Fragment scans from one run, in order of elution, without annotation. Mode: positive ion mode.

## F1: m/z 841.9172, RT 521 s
ProductMz: 794.784 801.296 803.224 822.235 822.571 822.902 823.239 837.916 838.571 841.916
Intensity: 7 7 10 43 55 40 11 7 10 100

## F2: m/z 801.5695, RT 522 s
ProductMz: 447.285 467.303 757.765 783.275 783.533 783.783 798.038 798.218 798.293 799.519
Intensity: 49 44 53 58 100 59 64 49 65 57

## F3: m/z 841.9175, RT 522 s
ProductMz: 822.232 822.572 822.907 823.242 823.573 838.069 838.251 838.321 838.572 841.915
Intensity: 45 52 33 16 6 5 9 7 6 100

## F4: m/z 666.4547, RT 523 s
ProductMz: 186.971 439.200 495.262 496.263 519.257 551.322 607.390 608.393 663.456 666.452
Intensity: 33 15 53 17 38 33 18 18 24 100

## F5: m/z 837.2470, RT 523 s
ProductMz: 685.432 686.441 794.290 794.534 794.787 819.805 834.319 834.562 834.814 837.244
Intensity: 41 23 13 12 10 11 10 12 10 100

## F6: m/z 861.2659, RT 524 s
ProductMz: 802.888 803.225 803.559 803.894 804.227 819.801 820.055 841.584 841.917 861.267
Intensity: 27 35 24 13 5 4 4 5 5 100

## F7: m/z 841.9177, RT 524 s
ProductMz: 822.235 822.572 822.906 823.242 823.574 838.073 838.307 838.588 839.053 841.919
Intensity: 39 44 26 14 6 5 8 11 5 100

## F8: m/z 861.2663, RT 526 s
ProductMz: 802.888 803.223 803.559 803.893 804.225 837.242 841.583 841.920 842.256 861.266
Intensity: 26 36 23 14 5 6 6 5 5 100

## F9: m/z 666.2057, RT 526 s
ProductMz: 186.970 467.800 495.263 496.267 519.253 525.856 551.328 552.325 663.459 666.206
Intensity: 9 10 24 12 11 7 22 10 24 100

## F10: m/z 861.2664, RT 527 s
ProductMz: 802.890 803.225 803.559 803.897 820.057 836.915 837.245 841.586 841.920 861.266
Intensity: 21 28 25 12 6 5 5 8 9 100

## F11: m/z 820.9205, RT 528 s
ProductMz: 158.126 380.238 496.326 525.347 783.284 783.530 802.887 803.223 803.554 817.558
Intensity: 36 39 37 43 41 43 86 100 64 44

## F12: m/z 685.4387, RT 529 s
ProductMz: 685.438
Intensity: 100

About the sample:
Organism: Paenibacillus
MS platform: impact HD
This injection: medium: BHI; material: bacterial culture extract; time: 96 h
Title: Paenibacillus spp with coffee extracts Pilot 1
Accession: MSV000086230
